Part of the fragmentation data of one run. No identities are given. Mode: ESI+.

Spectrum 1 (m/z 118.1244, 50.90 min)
strong (>30%): 118.125
medium (5-30%): 100.114
weak (<5%): 100.077 101.117

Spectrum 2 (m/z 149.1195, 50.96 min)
strong (>30%): 105.035 116.072 131.052 132.104
medium (5-30%): 103.057 105.071 107.074 113.061 114.058 114.094 115.041 115.079 116.989 117.059 117.947 121.031 121.066 121.103 122.100 130.053 130.092 131.085 132.081 133.032 133.067 134.958 134.999 138.992
weak (<5%): 98.976 106.037 106.077 113.033 117.095 120.983 122.065 130.125

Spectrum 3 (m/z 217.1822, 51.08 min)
strong (>30%): 111.119
medium (5-30%): 111.046 112.122 123.083 125.062 125.098 129.071 129.129 147.077 151.077 155.074 165.094 169.089 170.983 173.083 175.122 183.104 184.981 201.114 202.993
weak (<5%): 109.102 121.102 137.098 139.053 139.076 139.115 140.988 141.093 149.135 155.108 157.088 167.145 175.031 188.973 199.172 203.024

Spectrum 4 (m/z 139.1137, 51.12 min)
strong (>30%): 121.042 139.114
medium (5-30%): 121.103 122.045

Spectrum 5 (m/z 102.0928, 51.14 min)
strong (>30%): 102.093 102.129
medium (5-30%): 101.080

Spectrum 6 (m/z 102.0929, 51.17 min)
strong (>30%): 102.093
weak (<5%): 100.078

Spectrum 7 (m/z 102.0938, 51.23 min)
strong (>30%): 102.093 102.130
medium (5-30%): 101.082
weak (<5%): 101.062

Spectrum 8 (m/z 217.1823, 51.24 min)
strong (>30%): 111.119
medium (5-30%): 111.046 112.122 123.082 125.061 125.099 129.071 129.130 151.079 155.073 169.089 170.984 173.084 183.106 184.981 202.993
weak (<5%): 109.103 121.103 137.098 139.114 141.093 144.084 147.071 147.079 149.135 152.973 155.109 157.090 165.094 167.145 175.030 175.122 200.203 201.113 203.025 203.129

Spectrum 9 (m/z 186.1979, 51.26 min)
strong (>30%): 107.088 109.103 123.119 133.103 141.016 141.141 151.114 158.962 172.979
medium (5-30%): 105.072 108.091 109.067 111.082 114.094 115.125 121.103 122.942 123.083 125.098 127.077 127.113 134.107 137.099 140.952 152.952 153.009 154.968 155.109 155.158 167.111 169.087 169.124 170.984 171.985 173.119 186.197

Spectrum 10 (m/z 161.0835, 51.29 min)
strong (>30%): 101.062 115.077 129.057 133.067 144.068
medium (5-30%): 105.071 111.046 115.056 116.073 117.072 118.043 119.087 125.099 127.038 127.078 127.114 128.064 129.033 129.093 130.054 143.087 143.108 145.067
weak (<5%): 100.078 102.093 115.016 116.109 125.062 129.130 133.101 134.070 144.110 145.124 146.075 147.044 151.047

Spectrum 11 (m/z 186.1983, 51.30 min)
strong (>30%): 107.088 109.103 123.119 133.104 141.016 151.114 158.963 172.979
medium (5-30%): 105.071 108.092 109.067 111.082 114.093 119.088 121.103 123.082 125.098 127.077 136.956 137.099 139.965 140.952 141.141 151.079 152.951 153.009 154.968 155.031 155.110 155.154 159.028 169.088 169.125 170.982 171.985 173.120

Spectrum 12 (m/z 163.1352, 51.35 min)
strong (>30%): 105.035 117.072 121.067 122.099 129.057 145.068 149.032
medium (5-30%): 99.936 102.093 105.072 107.075 111.046 111.120 113.061 114.061 115.055 115.077 116.074 117.948 120.103 122.072 123.948 127.078 127.116 130.064 132.083 134.070 135.047 135.081 135.959 144.068 146.074 147.048 147.079 149.975 153.970

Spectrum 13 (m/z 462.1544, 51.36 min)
strong (>30%): 167.059 359.034 429.096 445.130
medium (5-30%): 133.087 149.047 177.115 223.066 225.045 239.100 285.247 357.054 360.036 430.096 446.131 447.110
weak (<5%): 100.079 117.058 123.122 145.088 149.022 168.057 175.116 203.095 209.983 217.110 223.998 239.149 299.070 299.267 313.283 355.077 358.058 397.985 447.169 448.119

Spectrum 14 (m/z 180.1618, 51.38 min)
strong (>30%): 105.035 116.988 123.046 134.998 139.020 149.026 153.010 163.042 163.079 166.990 167.022
medium (5-30%): 98.977 106.993 107.072 118.968 119.088 120.084 120.982 121.010 121.066 125.005 138.993 145.067 148.078 148.977 149.060 152.972 161.099 163.005 163.136 164.083 165.011 165.980 166.003 167.057 167.975

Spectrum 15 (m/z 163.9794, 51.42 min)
strong (>30%): 101.009 105.035 115.042 115.077 117.071 119.021 120.104 121.067 122.098 129.057 133.031 135.959 136.956 137.032 145.068 147.047 147.080 153.969
medium (5-30%): 99.937 101.061 105.072 107.074 111.046 111.119 119.088 122.068 123.947 129.130 130.066 132.082 146.072 149.031 149.974 150.972 151.046 154.966

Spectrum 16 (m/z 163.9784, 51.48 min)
strong (>30%): 101.010 105.035 115.055 117.072 119.021 120.104 121.066 122.099 129.057 135.959 137.032 145.068 147.046 147.079 153.969
medium (5-30%): 99.936 105.072 105.937 107.074 111.046 115.043 115.077 117.949 118.084 119.088 129.130 132.082 133.031 136.957 146.069 149.033 149.974 150.030 150.972 151.047 154.965

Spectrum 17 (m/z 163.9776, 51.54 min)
strong (>30%): 101.010 105.035 115.053 115.077 117.071 119.021 120.104 121.067 122.098 129.058 132.082 135.958 136.956 137.032 145.067 146.071 147.046 147.081 149.031 153.968
medium (5-30%): 99.936 101.062 105.936 107.076 111.045 117.948 118.075 119.087 129.129 130.067 133.032 146.101 149.975 150.973 151.048 154.966

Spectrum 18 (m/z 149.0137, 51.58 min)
strong (>30%): 105.035 116.072 131.052 132.104 134.998
medium (5-30%): 98.978 102.057 103.055 105.073 107.075 113.061 114.060 114.094 115.011 115.043 115.076 116.987 117.069 117.091 120.084 120.983 121.034 121.073 121.104 122.067 122.101 130.051 130.087 130.127 131.091 132.076 133.066 135.961 138.992
weak (<5%): 104.062 118.069

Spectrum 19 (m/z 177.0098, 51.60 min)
strong (>30%): 115.077 149.024 163.048 167.027
medium (5-30%): 111.046 112.994 113.072 116.072 117.072 121.031 121.103 127.051 127.077 129.057 131.003 131.088 141.093 143.072 144.068 145.073 148.945 150.027 158.966 159.083 160.085 161.084 162.961 164.048 177.011
weak (<5%): 100.959 113.096 123.083 123.118 144.950 158.161 166.956

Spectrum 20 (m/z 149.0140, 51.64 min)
strong (>30%): 105.035 116.072 131.051 132.104
medium (5-30%): 102.054 103.056 104.057 105.071 106.068 107.077 113.062 114.063 114.095 115.042 115.075 116.988 117.057 117.089 121.029 121.067 121.103 122.097 123.083 130.053 130.088 131.087 132.055 132.082 133.032 133.065 133.086 134.998 135.971 138.992
weak (<5%): 117.946 147.054

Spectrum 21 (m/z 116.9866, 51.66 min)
strong (>30%): 100.113
medium (5-30%): 100.078 115.054
weak (<5%): 99.045 101.066 101.088

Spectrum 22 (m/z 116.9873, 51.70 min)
strong (>30%): 100.114
medium (5-30%): 99.046 100.077 115.056
weak (<5%): 98.007 100.997 101.031 101.063

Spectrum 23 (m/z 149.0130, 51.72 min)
strong (>30%): 105.035 116.072 131.051 132.104
medium (5-30%): 103.056 105.071 106.067 107.083 113.061 114.059 114.093 115.040 115.077 116.988 117.058 119.089 120.087 121.030 121.066 121.103 122.099 123.081 130.052 130.088 132.055 132.083 133.032 133.065 133.086 134.999 138.992
weak (<5%): 98.978 113.026 120.984 131.022 135.957

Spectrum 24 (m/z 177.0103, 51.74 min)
strong (>30%): 149.025 163.048 167.027
medium (5-30%): 107.088 111.046 112.993 113.073 115.077 116.074 117.074 121.031 121.104 127.051 127.078 129.056 131.004 131.088 141.093 143.073 144.068 145.074 158.966 159.083 161.086 162.963
weak (<5%): 100.077 113.098 135.082 135.118 145.123 148.944 150.028 158.157 160.083 162.108 166.955

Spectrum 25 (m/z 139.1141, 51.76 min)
strong (>30%): 121.042 139.114
medium (5-30%): 121.103 122.045

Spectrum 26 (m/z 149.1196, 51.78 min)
strong (>30%): 105.036 116.073 131.051 132.104
medium (5-30%): 98.977 102.056 103.056 105.071 106.067 107.073 113.063 114.064 114.091 115.041 115.079 116.988 117.073 121.033 121.066 121.104 122.098 123.082 130.051 130.087 131.105 132.057 132.082 133.033 133.065 133.081 134.999 135.960
weak (<5%): 116.041 117.949 130.127 135.080

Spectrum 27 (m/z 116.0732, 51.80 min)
strong (>30%): 116.073
weak (<5%): 97.090 98.069 99.046 100.077 114.095

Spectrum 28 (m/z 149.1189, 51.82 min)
strong (>30%): 105.035 116.073 131.052 132.104
medium (5-30%): 98.976 103.056 105.072 107.078 113.063 114.092 115.041 115.077 116.988 117.074 121.031 121.066 121.104 122.103 123.084 130.090 131.088 132.053 132.082 133.031 133.067 133.085 134.998 135.960
weak (<5%): 104.058 106.040 114.061 117.949 119.086 130.051 130.126 134.957

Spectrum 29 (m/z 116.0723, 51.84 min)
strong (>30%): 116.073
weak (<5%): 99.046 100.993

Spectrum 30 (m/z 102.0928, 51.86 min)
strong (>30%): 102.093
weak (<5%): 100.071

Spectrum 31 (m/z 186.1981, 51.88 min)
strong (>30%): 107.087 109.103 123.118 133.103 141.016 141.141 151.114 172.979
medium (5-30%): 105.071 108.091 109.067 111.082 114.093 115.125 122.941 123.006 123.082 125.098 127.077 134.106 137.098 140.951 151.078 152.951 153.010 154.967 155.109 155.155 158.962 159.027 169.089 169.126 170.983 171.982 173.121 186.197

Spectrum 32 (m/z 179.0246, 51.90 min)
strong (>30%): 105.036 119.088 121.067 129.057 161.095 161.135 163.078 165.010 165.979 179.026
medium (5-30%): 103.942 105.071 111.047 115.077 117.071 120.085 121.952 130.062 133.022 133.031 133.067 133.104 143.073 145.066 146.998 147.046 147.965 150.973 151.031 151.043 160.963 161.033 161.063 163.135 166.005 169.042

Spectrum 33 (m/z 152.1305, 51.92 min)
strong (>30%): 116.988 120.982 134.999 135.046 135.104 138.993
medium (5-30%): 98.976 102.973 105.072 106.965 107.087 109.066 109.103 111.083 117.092 119.020 120.046 121.039 123.082 123.119 133.103 134.064 134.962 135.082 137.032 138.032 139.028
weak (<5%): 107.052 108.089 110.069 117.057 117.070 120.022 125.061 136.050 136.106

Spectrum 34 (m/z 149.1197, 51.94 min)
strong (>30%): 105.035 131.052 132.104
medium (5-30%): 98.977 103.056 105.072 106.067 107.075 107.085 113.061 114.057 114.093 115.041 115.078 116.073 116.988 117.063 117.090 121.030 121.068 121.103 122.099 130.051 130.089 131.024 132.059 133.065 133.085 134.999 135.958 138.995
weak (<5%): 104.058 107.050 133.032 134.960 147.046

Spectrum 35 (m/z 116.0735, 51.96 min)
strong (>30%): 116.073
weak (<5%): 97.069 99.044 100.081 100.995

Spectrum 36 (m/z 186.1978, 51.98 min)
strong (>30%): 107.087 109.103 123.119 133.103 141.016 151.114 172.978
medium (5-30%): 105.072 108.090 109.066 111.083 114.093 115.125 119.087 121.104 123.083 125.098 131.088 134.107 135.000 136.955 137.101 140.952 141.141 151.078 152.953 153.010 154.967 155.109 158.962 159.025 169.091 169.125 170.983 171.984 173.120

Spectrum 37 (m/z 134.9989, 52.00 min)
strong (>30%): 121.042
medium (5-30%): 105.072 109.013 109.067 114.093 115.077 116.073 121.102 133.067
weak (<5%): 107.051 115.057 119.087 131.069 132.104

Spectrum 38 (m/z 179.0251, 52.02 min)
strong (>30%): 105.035 119.088 121.067 129.057 151.031 161.097 161.135 163.078 163.135 165.010 165.980 179.026
medium (5-30%): 106.038 111.046 115.077 116.080 117.071 120.085 130.061 133.019 133.035 133.068 133.104 143.072 145.067 147.000 147.046 147.079 147.968 147.994 148.079 161.031 161.062 162.033 162.087 169.042

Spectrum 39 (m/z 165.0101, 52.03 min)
strong (>30%): 120.083 137.032
medium (5-30%): 101.010 103.056 105.035 119.021 119.087 122.098 129.057 131.109 133.032 136.954 138.033 147.046 147.079 149.062 149.120 150.972 151.048 165.010
weak (<5%): 115.044 115.080 117.093 118.088 121.103 123.046 123.083 123.099 131.052 133.065 135.960 138.055 146.999 147.119 153.966 154.966

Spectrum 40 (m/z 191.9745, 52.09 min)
strong (>30%): 111.046 115.077 119.051 143.073 158.966 161.032 161.083 163.990 175.100 179.026 183.021
medium (5-30%): 111.082 114.094 121.102 125.061 125.098 127.052 129.057 131.086 135.119 139.077 145.104 146.996 149.015 151.032 157.089 160.963 164.987 165.013 165.026 167.026 169.041 176.977 177.961 178.973 181.993

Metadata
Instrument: Bruker qTOF
Preparation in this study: 1 micromolar amino acid standard mix analysed on a Bruker HD qTOF.
Material: amino acid standard mix, 1 micromolar
Run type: standard
Dataset: amino acid standard
